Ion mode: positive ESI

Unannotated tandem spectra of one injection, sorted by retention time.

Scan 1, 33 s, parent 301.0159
123.0425,0.07; 139.0583,0.04; 141.0888,0.04; 142.0430,0.04; 159.0795,0.08; 163.0380,0.04; 167.0676,0.04; 169.0609,0.07; 173.0904,0.05; 174.9938,0.04; 180.0126,0.04; 180.0254,0.06; 184.0694,0.04; 185.0784,0.31; 186.0495,0.05; 186.0880,0.65; 187.0945,0.14; 189.0606,0.06; 197.0610,0.07; 204.0317,0.15; 207.0246,0.04; 210.0571,0.05; 212.1744,0.04; 219.0439,0.06; 221.0592,1.00; 222.0614,0.17; 223.0444,0.06; 238.0441,0.04; 243.0571,0.04; 270.0512,0.05; 275.0225,0.05; 282.1033,0.05; 283.1411,0.06; 299.1237,0.12; 299.1565,0.07; 301.0123,0.22

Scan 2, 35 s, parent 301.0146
137.0589,0.03; 142.0540,0.04; 143.0726,0.03; 168.0668,0.03; 184.0755,0.04; 185.0819,0.11; 186.0894,0.29; 187.0952,0.06; 204.0240,0.03; 206.0295,0.04; 219.0410,0.04; 221.0587,1.00; 222.0623,0.11; 223.0524,0.22; 284.1110,0.03; 301.0144,0.08

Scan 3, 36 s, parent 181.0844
84.9584,0.11; 93.0688,0.08; 98.1017,0.09; 99.0392,0.07; 107.0814,0.08; 121.0606,0.17; 122.9589,0.07; 124.9899,0.11; 127.0426,0.19; 131.0364,0.08; 136.9903,0.09; 137.0222,0.09; 137.0504,0.10; 140.9593,0.06; 141.9578,0.07; 145.0875,0.10; 150.0135,0.08; 151.0089,0.05; 151.0515,0.09; 155.1167,0.10; 156.9672,0.08; 159.9697,0.16; 162.0537,0.06; 164.0634,0.06; 165.0527,0.07; 170.0546,0.13; 171.0368,0.08; 174.9849,0.06; 181.0843,1.00

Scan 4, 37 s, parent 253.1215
87.0454,0.03; 97.0646,0.02; 98.8719,0.03; 107.0906,0.02; 111.0443,0.02; 121.0228,0.04; 121.0382,0.10; 122.0361,0.03; 123.0430,0.03; 126.0899,0.03; 129.0680,0.03; 133.0714,0.04; 139.0516,0.09; 142.0536,0.03; 145.0777,0.03; 159.0521,0.04; 173.0462,0.02; 174.0806,0.02; 175.0705,0.02; 175.0867,0.02; 188.1443,0.04; 189.0610,0.02; 190.0847,0.02; 190.9634,0.02; 193.0772,0.03; 194.1145,0.02; 195.0740,0.02; 206.0509,0.02; 206.1072,0.05; 209.0728,0.02; 211.0802,0.03; 234.1063,0.03; 235.1079,0.53; 236.1094,0.22; 236.8398,0.03; 253.1187,1.00

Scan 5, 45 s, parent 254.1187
97.0650,0.11; 98.0659,0.03; 103.0390,0.03; 111.0467,0.04; 120.0465,0.04; 121.0397,0.39; 123.1231,0.05; 133.0821,0.06; 137.0564,0.05; 137.0954,0.04; 139.0518,0.05; 151.0900,0.03; 159.0417,0.03; 159.1194,0.04; 164.9267,0.05; 166.0529,0.03; 170.0813,0.04; 171.0586,0.05; 174.0755,0.04; 175.0499,0.04; 175.0840,0.06; 177.0863,0.04; 187.0836,0.05; 209.0755,0.04; 214.0019,0.03; 217.0976,0.07; 221.0525,0.04; 235.1069,1.00; 235.7439,0.04; 236.1014,0.11; 237.1153,0.07; 239.1463,0.07; 247.9594,0.03; 254.1208,0.23

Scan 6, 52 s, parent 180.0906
100.0331,0.07; 107.0845,0.05; 112.9870,0.04; 121.0416,0.04; 126.0967,0.08; 133.0299,0.04; 134.0235,0.09; 139.9647,0.05; 143.0030,0.04; 145.1040,0.04; 151.0367,0.04; 158.9597,0.03; 159.0594,0.05; 162.0793,0.25; 166.8885,0.06; 171.0875,1.00; 172.0837,0.07; 177.0229,0.04; 178.0562,0.06; 180.0906,0.39

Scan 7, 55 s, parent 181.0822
84.9587,0.07; 107.0853,0.04; 108.0780,0.05; 121.0288,0.04; 121.0752,0.05; 130.9647,0.05; 135.0806,0.06; 139.0755,0.05; 141.9603,0.05; 143.0683,0.04; 155.0355,0.05; 160.0629,0.08; 163.0286,0.04; 164.0695,0.05; 171.0836,0.15; 172.0724,0.07; 181.0816,1.00

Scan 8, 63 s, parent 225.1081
113.0578,0.07; 124.0369,0.09; 138.0562,0.08; 139.0346,0.09; 151.0762,0.07; 151.1075,0.04; 154.9464,0.11; 155.0643,0.12; 158.9910,0.07; 167.1260,0.05; 170.9988,0.05; 181.0432,0.05; 181.0840,0.07; 192.0720,0.06; 195.0638,0.06; 203.0086,0.09; 206.0719,0.07; 207.0609,0.15; 207.1411,0.15; 209.0355,0.04; 209.1457,0.06; 223.1257,0.05; 225.1089,1.00

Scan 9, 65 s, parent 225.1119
99.0423,0.07; 127.0988,0.10; 139.0426,0.07; 149.0940,0.13; 165.0544,0.13; 178.9627,0.06; 182.0835,0.07; 184.0466,0.07; 206.1576,0.06; 207.1432,0.06; 208.0946,0.04; 223.1356,0.05; 225.1092,1.00

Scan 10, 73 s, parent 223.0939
85.0235,0.03; 133.0623,0.02; 136.9283,0.03; 145.0657,0.03; 164.0469,0.03; 169.0469,0.02; 171.0841,0.04; 181.0352,0.04; 183.0841,0.04; 204.1328,0.04; 205.0823,0.05; 207.0926,0.04; 213.0109,0.02; 223.0953,1.00

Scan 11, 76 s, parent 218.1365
81.0318,0.05; 99.0428,0.28; 100.0490,0.05; 118.9760,0.06; 127.0748,0.05; 136.9299,0.10; 149.0926,0.05; 155.1045,0.07; 159.0563,0.10; 165.0917,0.09; 167.1054,0.12; 169.1298,0.05; 182.0827,0.10; 183.0493,0.04; 183.1006,1.00; 184.1047,0.09; 185.1061,0.07; 201.1138,0.10

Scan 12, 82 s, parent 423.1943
112.9883,0.05; 124.9989,0.05; 129.0713,0.06; 136.9297,0.07; 151.1234,0.08; 165.0468,0.06; 183.0983,0.09; 192.0491,0.06; 205.0845,0.05; 207.0533,0.07; 208.0058,0.05; 217.0738,0.06; 222.0795,0.05; 223.0944,1.00; 224.0958,0.19; 225.1091,0.75; 226.1134,0.13; 237.1612,0.07; 239.1238,0.05; 256.0332,0.06; 259.0421,0.05; 268.9026,0.05; 282.0598,0.06; 291.0895,0.15; 294.0656,0.05; 303.0858,0.07; 374.9926,0.05; 375.1263,0.05; 389.0602,0.05; 421.1708,0.06
